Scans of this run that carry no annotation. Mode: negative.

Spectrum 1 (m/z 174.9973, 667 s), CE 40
78.959 = 45
156.946 = 100

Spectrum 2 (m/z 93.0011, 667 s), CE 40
65.039 = 28
73.011 = 46
74.991 = 100
76.987 = 56
93.001 = 41

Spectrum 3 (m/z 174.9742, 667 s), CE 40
78.959 = 42
156.946 = 100

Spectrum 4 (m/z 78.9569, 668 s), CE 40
78.959 = 100

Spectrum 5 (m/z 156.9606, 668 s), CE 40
78.959 = 100

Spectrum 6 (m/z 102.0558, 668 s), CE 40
54.290 = 6
63.533 = 5
73.029 = 34
102.056 = 100

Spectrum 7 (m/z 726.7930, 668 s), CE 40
78.959 = 9
156.946 = 12
231.276 = 3
276.889 = 10
278.867 = 20
315.336 = 2
338.858 = 16
356.856 = 42
374.869 = 100
550.833 = 23

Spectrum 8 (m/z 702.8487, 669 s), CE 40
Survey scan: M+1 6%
78.959 = 7
156.946 = 54
174.957 = 100
350.920 = 48

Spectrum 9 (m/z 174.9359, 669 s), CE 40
78.959 = 42
156.946 = 100

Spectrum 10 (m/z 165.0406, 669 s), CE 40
74.991 = 9
75.009 = 4
79.957 = 3
91.022 = 4
93.001 = 4
121.029 = 16
149.009 = 100
165.041 = 23

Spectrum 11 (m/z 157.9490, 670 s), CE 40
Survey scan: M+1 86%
78.959 = 100
79.963 = 9
80.963 = 5
157.949 = 90

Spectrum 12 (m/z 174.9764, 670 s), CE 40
78.959 = 40
156.946 = 100

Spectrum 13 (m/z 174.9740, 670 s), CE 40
78.959 = 43
156.946 = 100

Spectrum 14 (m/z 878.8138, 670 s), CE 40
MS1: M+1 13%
78.959 = 8
156.946 = 61
174.957 = 100
350.920 = 42
526.884 = 5

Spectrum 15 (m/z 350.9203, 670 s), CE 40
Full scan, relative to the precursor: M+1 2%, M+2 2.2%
78.959 = 14
156.946 = 73
174.957 = 100

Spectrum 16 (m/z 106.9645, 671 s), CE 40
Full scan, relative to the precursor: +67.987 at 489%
76.980 = 32
78.959 = 100

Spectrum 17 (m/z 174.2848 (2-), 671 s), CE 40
78.959 = 31
156.946 = 100

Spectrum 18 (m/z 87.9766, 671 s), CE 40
78.959 = 100
79.963 = 4
80.963 = 62

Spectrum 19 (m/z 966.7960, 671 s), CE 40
78.959 = 9
156.946 = 53
174.957 = 100
350.920 = 40
526.885 = 11

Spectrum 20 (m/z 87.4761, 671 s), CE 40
78.959 = 100

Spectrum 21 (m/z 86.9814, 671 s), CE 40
78.959 = 100

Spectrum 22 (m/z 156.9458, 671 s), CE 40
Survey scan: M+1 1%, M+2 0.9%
78.959 = 100
156.946 = 95

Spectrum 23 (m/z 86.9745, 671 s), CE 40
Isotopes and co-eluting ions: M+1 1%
78.959 = 100

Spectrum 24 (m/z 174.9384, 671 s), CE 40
78.959 = 46
156.946 = 100

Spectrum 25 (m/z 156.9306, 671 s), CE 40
78.959 = 100

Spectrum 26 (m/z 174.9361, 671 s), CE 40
78.959 = 45
156.946 = 100

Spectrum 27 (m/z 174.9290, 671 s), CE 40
78.959 = 48
156.946 = 100

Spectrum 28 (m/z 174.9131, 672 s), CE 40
78.959 = 44
156.946 = 100

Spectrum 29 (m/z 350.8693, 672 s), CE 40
78.959 = 16
156.946 = 66
174.957 = 100

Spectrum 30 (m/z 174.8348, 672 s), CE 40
78.959 = 42
156.946 = 100

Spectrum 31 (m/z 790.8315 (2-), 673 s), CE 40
156.946 = 46
174.956 = 100
350.920 = 44
526.885 = 14

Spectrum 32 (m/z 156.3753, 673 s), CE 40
78.959 = 100

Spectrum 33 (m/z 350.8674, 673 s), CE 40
78.959 = 15
156.946 = 60
174.957 = 100

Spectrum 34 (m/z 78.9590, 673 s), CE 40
78.959 = 100

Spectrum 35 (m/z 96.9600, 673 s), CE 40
78.959 = 23
79.957 = 4
96.960 = 100

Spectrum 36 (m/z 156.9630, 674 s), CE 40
78.959 = 100

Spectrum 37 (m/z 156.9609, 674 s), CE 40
78.959 = 100

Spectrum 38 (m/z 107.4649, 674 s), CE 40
62.964 = 4
76.980 = 31
78.959 = 100
95.871 = 2
99.926 = 13

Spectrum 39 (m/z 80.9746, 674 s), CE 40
62.964 = 6
78.959 = 100
80.975 = 93

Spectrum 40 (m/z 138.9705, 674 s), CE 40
62.964 = 36
69.891 = 2
74.019 = 3
78.959 = 30
79.957 = 49
94.981 = 100
109.025 = 26
110.940 = 9
111.009 = 4
138.971 = 33

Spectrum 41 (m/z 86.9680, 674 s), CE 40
78.959 = 100

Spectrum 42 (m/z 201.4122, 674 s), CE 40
78.959 = 100
84.979 = 3
139.814 = 3
156.946 = 37

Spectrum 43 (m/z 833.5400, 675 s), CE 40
64.869 = 56
86.807 = 56
167.843 = 66
197.475 = 67
230.694 = 100
308.747 = 68

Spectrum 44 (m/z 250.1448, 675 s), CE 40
78.959 = 40
159.199 = 2
178.051 = 12
179.059 = 4
216.851 = 28
218.119 = 3
231.874 = 46
234.114 = 3
244.856 = 7
250.145 = 100

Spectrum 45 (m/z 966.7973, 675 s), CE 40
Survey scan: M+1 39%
78.959 = 13
156.946 = 54
174.957 = 100
175.959 = 3
176.960 = 6
304.275 = 3
350.921 = 27
351.924 = 5
352.926 = 4
526.884 = 7

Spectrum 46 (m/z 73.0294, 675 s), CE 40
71.014 = 1
73.029 = 100

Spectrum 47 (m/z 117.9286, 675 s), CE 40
74.025 = 1
100.926 = 22
117.929 = 100

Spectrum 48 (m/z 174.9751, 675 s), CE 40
78.959 = 45
156.946 = 100

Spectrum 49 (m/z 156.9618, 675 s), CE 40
78.959 = 100

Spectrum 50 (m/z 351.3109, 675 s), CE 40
78.959 = 20
156.946 = 79
174.957 = 100

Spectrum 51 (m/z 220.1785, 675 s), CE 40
55.036 = 1
78.959 = 6
126.013 = 1
148.053 = 6
177.129 = 1
205.123 = 23
220.178 = 100

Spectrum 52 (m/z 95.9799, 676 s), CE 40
77.970 = 51
78.959 = 100
79.958 = 3
79.963 = 3
95.980 = 23

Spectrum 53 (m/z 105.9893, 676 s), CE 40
59.996 = 100
78.959 = 28
105.989 = 12

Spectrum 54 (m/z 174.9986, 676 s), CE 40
78.959 = 43
156.946 = 100

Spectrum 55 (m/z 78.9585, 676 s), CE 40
78.959 = 100

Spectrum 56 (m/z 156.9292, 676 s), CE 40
78.959 = 100

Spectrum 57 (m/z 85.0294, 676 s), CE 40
57.034 = 6
57.822 = 4
85.029 = 100

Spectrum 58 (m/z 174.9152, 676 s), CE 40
78.959 = 42
156.946 = 100

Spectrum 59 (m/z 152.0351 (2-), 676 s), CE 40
78.959 = 6
79.600 = 1
90.923 = 1
92.022 = 2
122.037 = 29
137.019 = 4
152.035 = 100
220.220 = 1
235.831 = 1
298.180 = 1

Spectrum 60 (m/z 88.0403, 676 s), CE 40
78.959 = 100
79.963 = 3
80.963 = 89
88.040 = 36

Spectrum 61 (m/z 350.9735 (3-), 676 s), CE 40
78.959 = 7
156.946 = 60
174.957 = 100

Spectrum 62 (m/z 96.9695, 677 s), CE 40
78.959 = 100
79.957 = 8
80.963 = 2

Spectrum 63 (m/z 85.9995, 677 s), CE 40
78.959 = 100
86.000 = 38

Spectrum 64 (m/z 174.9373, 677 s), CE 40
78.959 = 42
156.946 = 100

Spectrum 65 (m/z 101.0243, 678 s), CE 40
57.034 = 99
57.279 = 42
64.561 = 37
101.025 = 100

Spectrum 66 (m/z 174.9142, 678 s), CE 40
78.959 = 43
156.946 = 100

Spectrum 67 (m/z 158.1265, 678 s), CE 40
78.959 = 100
79.963 = 7
80.963 = 17
158.127 = 13

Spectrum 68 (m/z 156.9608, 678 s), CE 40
78.959 = 100

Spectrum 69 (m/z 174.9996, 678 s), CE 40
78.959 = 43
156.946 = 100

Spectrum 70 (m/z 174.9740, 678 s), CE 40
78.959 = 45
156.946 = 100

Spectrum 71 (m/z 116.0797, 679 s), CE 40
73.029 = 5
99.926 = 100
116.080 = 14

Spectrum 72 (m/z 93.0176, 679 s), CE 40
65.039 = 21
73.011 = 50
74.991 = 100
76.988 = 52

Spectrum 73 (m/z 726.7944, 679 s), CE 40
78.959 = 9
156.946 = 13
276.891 = 10
278.869 = 25
338.858 = 11
356.856 = 40
374.867 = 100
550.832 = 22
584.970 = 2

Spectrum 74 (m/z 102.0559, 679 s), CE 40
50.898 = 5
73.029 = 31
100.041 = 5
102.056 = 100

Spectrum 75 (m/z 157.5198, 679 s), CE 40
78.959 = 100

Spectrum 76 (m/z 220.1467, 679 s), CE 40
55.036 = 1
78.959 = 14
148.053 = 6
205.123 = 27
217.875 = 1
220.147 = 100

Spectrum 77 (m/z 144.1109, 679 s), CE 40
85.334 = 5
99.925 = 46
117.165 = 6
144.111 = 100

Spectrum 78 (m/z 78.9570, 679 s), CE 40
78.959 = 100

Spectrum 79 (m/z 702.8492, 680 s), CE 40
78.959 = 8
156.946 = 58
174.957 = 100
350.921 = 42

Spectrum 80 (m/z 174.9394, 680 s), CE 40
78.959 = 47
156.946 = 100

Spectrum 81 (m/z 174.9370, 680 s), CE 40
78.959 = 43
156.946 = 100

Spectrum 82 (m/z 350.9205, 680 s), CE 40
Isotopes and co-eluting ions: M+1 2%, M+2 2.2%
78.959 = 28
156.946 = 100
174.957 = 97
304.294 = 4

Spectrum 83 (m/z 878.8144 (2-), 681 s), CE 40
156.946 = 45
174.957 = 100
350.921 = 46
526.885 = 19

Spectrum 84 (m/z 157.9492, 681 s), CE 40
78.959 = 100
79.963 = 9
80.963 = 6
157.950 = 80

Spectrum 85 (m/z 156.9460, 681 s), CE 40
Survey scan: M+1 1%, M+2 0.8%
78.959 = 100
156.946 = 85

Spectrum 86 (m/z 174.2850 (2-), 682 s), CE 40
78.959 = 31
156.946 = 100

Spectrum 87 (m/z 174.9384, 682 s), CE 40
78.959 = 44
156.946 = 100

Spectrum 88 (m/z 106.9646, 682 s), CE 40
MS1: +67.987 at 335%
62.964 = 2
76.980 = 34
78.959 = 100
89.926 = 5

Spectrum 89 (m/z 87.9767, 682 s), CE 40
78.959 = 100
79.963 = 3
80.963 = 67

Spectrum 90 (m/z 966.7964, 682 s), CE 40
78.959 = 10
156.946 = 58
174.957 = 100
350.921 = 35
526.885 = 10

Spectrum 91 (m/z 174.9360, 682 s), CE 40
78.959 = 42
156.946 = 100

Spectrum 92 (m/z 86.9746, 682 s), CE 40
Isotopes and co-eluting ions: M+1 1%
78.959 = 100

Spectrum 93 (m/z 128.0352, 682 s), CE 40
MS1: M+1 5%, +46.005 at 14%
82.029 = 2
91.951 = 1
128.035 = 100

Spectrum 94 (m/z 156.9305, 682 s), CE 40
78.959 = 100

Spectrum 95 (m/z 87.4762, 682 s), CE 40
78.959 = 100
80.963 = 2

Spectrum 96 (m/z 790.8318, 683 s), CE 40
78.959 = 9
156.946 = 50
174.957 = 100
193.073 = 2
233.253 = 3
350.921 = 30
469.302 = 2
526.886 = 4

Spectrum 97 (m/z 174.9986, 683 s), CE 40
78.959 = 43
156.946 = 100

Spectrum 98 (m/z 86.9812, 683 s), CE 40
78.959 = 100

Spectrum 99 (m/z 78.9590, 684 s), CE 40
78.959 = 100

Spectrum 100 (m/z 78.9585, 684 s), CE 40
78.959 = 100

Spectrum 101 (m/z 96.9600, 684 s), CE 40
78.959 = 100
80.963 = 2
96.960 = 39

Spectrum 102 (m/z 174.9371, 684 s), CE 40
78.959 = 42
156.946 = 100

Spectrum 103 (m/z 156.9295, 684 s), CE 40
78.959 = 100

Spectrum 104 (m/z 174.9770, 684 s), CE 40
78.959 = 42
156.946 = 100

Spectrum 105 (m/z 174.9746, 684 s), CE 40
78.959 = 44
156.946 = 100

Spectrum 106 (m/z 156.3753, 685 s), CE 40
78.959 = 100

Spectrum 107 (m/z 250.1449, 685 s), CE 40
78.959 = 24
154.109 = 2
178.051 = 13
216.851 = 18
218.119 = 3
231.874 = 26
232.202 = 2
234.113 = 3
244.857 = 6
250.145 = 100

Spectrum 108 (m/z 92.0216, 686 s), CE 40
59.967 = 7
60.967 = 7
74.991 = 26
75.990 = 100
75.994 = 18
76.030 = 3
92.022 = 15

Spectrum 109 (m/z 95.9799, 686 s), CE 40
77.970 = 67
78.959 = 100
79.963 = 4
95.980 = 26

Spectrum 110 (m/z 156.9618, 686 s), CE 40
78.959 = 100

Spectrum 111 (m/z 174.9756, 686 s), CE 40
78.959 = 44
156.946 = 100

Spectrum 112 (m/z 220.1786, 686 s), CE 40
55.036 = 1
55.044 = 1
55.047 = 1
78.959 = 3
137.025 = 1
148.053 = 5
205.123 = 23
220.179 = 100

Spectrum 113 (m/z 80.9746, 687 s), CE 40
62.964 = 6
78.959 = 99
80.975 = 100

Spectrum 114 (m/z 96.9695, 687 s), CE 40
78.959 = 100
96.970 = 19

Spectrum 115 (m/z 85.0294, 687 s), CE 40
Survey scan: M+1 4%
61.844 = 3
85.029 = 100

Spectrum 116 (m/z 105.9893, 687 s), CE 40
59.996 = 100
78.959 = 24
105.989 = 12

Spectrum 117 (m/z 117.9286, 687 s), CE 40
74.025 = 1
100.926 = 25
117.929 = 100

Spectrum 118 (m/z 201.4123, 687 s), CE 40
78.959 = 100
107.865 = 6
118.872 = 5
156.946 = 47
173.017 = 5

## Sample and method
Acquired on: Thermo Q Exactive HF-X Orbitrap
Study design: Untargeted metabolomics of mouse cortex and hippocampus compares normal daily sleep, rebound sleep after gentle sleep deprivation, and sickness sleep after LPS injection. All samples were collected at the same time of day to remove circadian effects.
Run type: pooled QC
Method: data-dependent MS/MS, negative mode
This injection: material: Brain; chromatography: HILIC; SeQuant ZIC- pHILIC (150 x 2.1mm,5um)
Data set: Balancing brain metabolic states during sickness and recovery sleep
